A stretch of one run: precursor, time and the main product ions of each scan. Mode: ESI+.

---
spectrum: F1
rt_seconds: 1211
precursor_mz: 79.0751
peak_list:
  - [61.0106, 35]
  - [62.0184, 7]
  - [63.9977, 100]

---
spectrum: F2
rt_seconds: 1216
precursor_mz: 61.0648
peak_list:
  - [61.0397, 16]
  - [61.0648, 100]
  - [61.0841, 24]

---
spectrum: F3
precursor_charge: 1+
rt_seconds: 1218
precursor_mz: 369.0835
peak_list:
  - [80.9477, 67]
  - [142.9382, 37]
  - [311.1254, 100]

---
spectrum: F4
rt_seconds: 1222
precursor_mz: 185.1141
peak_list:
  - [58.9839, 3]
  - [66.0185, 3]
  - [72.8899, 4]
  - [117.9793, 3]
  - [139.0418, 8]
  - [185.1144, 100]

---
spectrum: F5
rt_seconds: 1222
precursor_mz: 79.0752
peak_list:
  - [61.0106, 39]
  - [62.0184, 8]
  - [63.9977, 100]

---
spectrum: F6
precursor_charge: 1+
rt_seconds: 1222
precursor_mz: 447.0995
peak_list:
  - [90.9765, 7]
  - [142.9382, 16]
  - [311.1252, 100]

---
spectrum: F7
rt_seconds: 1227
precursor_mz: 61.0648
peak_list:
  - [61.0397, 16]
  - [61.0648, 100]
  - [61.0841, 27]

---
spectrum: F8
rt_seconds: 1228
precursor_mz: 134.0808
peak_list:
  - [56.0495, 8]
  - [57.0335, 12]
  - [76.8850, 4]
  - [86.0597, 15]
  - [86.0963, 6]
  - [104.0704, 10]
  - [116.0703, 22]
  - [118.9672, 4]
  - [119.9746, 5]
  - [120.0191, 4]
  - [134.0807, 100]

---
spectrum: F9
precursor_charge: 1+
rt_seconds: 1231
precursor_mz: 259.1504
peak_list:
  - [93.9325, 1]
  - [201.0238, 1]
  - [215.0395, 10]
  - [231.0350, 1]
  - [245.0499, 7]
  - [259.1508, 100]

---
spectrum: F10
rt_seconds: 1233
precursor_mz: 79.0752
peak_list:
  - [61.0107, 32]
  - [62.0185, 9]
  - [63.9977, 100]

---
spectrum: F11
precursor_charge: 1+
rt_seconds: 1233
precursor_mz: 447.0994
peak_list:
  - [90.9765, 6]
  - [142.9382, 16]
  - [311.1253, 100]

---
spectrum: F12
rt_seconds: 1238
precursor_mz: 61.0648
peak_list:
  - [61.0397, 14]
  - [61.0648, 100]
  - [61.0841, 33]

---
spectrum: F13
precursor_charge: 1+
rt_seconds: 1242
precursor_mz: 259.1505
peak_list:
  - [175.1114, 2]
  - [185.0290, 1]
  - [201.0241, 2]
  - [215.0396, 12]
  - [229.1178, 1]
  - [231.0347, 1]
  - [245.0501, 8]
  - [259.1508, 100]

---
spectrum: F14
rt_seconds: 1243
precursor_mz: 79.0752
peak_list:
  - [61.0107, 38]
  - [62.0185, 10]
  - [62.9899, 4]
  - [63.9977, 100]

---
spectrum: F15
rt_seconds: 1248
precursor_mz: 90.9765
peak_list:
  - [62.9817, 32]
  - [65.0386, 66]
  - [73.0840, 100]

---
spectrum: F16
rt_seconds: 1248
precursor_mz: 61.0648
peak_list:
  - [61.0396, 15]
  - [61.0648, 100]
  - [61.0841, 31]

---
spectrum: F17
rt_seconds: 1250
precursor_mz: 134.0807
peak_list:
  - [56.0496, 8]
  - [57.0336, 9]
  - [72.0807, 4]
  - [79.0540, 6]
  - [86.0599, 16]
  - [104.0704, 13]
  - [116.0703, 22]
  - [120.9646, 5]
  - [134.0807, 100]

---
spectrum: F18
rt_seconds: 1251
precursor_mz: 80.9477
peak_list:
  - [63.0065, 10]
  - [65.9935, 21]
  - [79.0541, 30]
  - [80.9477, 100]

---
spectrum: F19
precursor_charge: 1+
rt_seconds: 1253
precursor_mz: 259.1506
peak_list:
  - [201.0238, 1]
  - [211.1490, 1]
  - [215.0396, 10]
  - [231.0345, 1]
  - [245.0502, 7]
  - [259.1508, 100]

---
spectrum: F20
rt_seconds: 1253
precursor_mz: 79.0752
peak_list:
  - [61.0107, 33]
  - [62.0185, 10]
  - [62.9899, 5]
  - [63.9977, 100]

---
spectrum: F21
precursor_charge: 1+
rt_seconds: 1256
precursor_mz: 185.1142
peak_list:
  - [133.0474, 2]
  - [139.0419, 8]
  - [163.0799, 2]
  - [185.1146, 100]

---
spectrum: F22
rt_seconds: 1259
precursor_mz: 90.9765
peak_list:
  - [52.9410, 37]
  - [62.9817, 67]
  - [65.0385, 83]
  - [73.0840, 100]
  - [73.9170, 39]

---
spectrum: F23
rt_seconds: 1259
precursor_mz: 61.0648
peak_list:
  - [61.0397, 15]
  - [61.0648, 100]
  - [61.0842, 35]

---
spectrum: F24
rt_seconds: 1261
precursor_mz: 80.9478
peak_list:
  - [53.0387, 10]
  - [63.0063, 6]
  - [65.9935, 31]
  - [79.0541, 33]
  - [80.9477, 100]

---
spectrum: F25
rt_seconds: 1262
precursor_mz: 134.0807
peak_list:
  - [56.0497, 12]
  - [57.0336, 16]
  - [73.9598, 3]
  - [86.0599, 17]
  - [86.0963, 3]
  - [86.1222, 3]
  - [104.0705, 11]
  - [116.0703, 23]
  - [134.0808, 100]

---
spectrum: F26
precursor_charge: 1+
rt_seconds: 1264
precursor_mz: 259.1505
peak_list:
  - [90.9765, 1]
  - [201.0242, 1]
  - [211.8198, 1]
  - [215.0395, 11]
  - [218.0457, 1]
  - [229.1178, 1]
  - [231.0346, 1]
  - [245.0502, 7]
  - [259.1508, 100]

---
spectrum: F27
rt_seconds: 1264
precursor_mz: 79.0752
peak_list:
  - [61.0107, 37]
  - [62.0184, 7]
  - [63.9977, 100]

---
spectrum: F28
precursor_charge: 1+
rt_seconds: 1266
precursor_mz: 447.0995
peak_list:
  - [90.9764, 7]
  - [142.9382, 15]
  - [311.1252, 100]

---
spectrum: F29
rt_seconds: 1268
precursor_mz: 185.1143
peak_list:
  - [76.8908, 2]
  - [89.9408, 3]
  - [139.0417, 6]
  - [147.0132, 3]
  - [153.0168, 2]
  - [153.0878, 4]
  - [185.1144, 100]

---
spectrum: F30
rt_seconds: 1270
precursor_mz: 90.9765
peak_list:
  - [62.9817, 56]
  - [65.0386, 85]
  - [73.0840, 100]
  - [76.9675, 36]

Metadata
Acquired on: Q Exactive HF
Study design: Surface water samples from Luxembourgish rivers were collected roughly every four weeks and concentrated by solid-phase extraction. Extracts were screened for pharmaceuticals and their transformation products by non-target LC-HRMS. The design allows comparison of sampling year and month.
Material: river surface water
Method: LC-HRMS Q Exactive HF, positive mode
Extract: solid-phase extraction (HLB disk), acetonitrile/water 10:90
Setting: river, Luxembourg monitoring
Title: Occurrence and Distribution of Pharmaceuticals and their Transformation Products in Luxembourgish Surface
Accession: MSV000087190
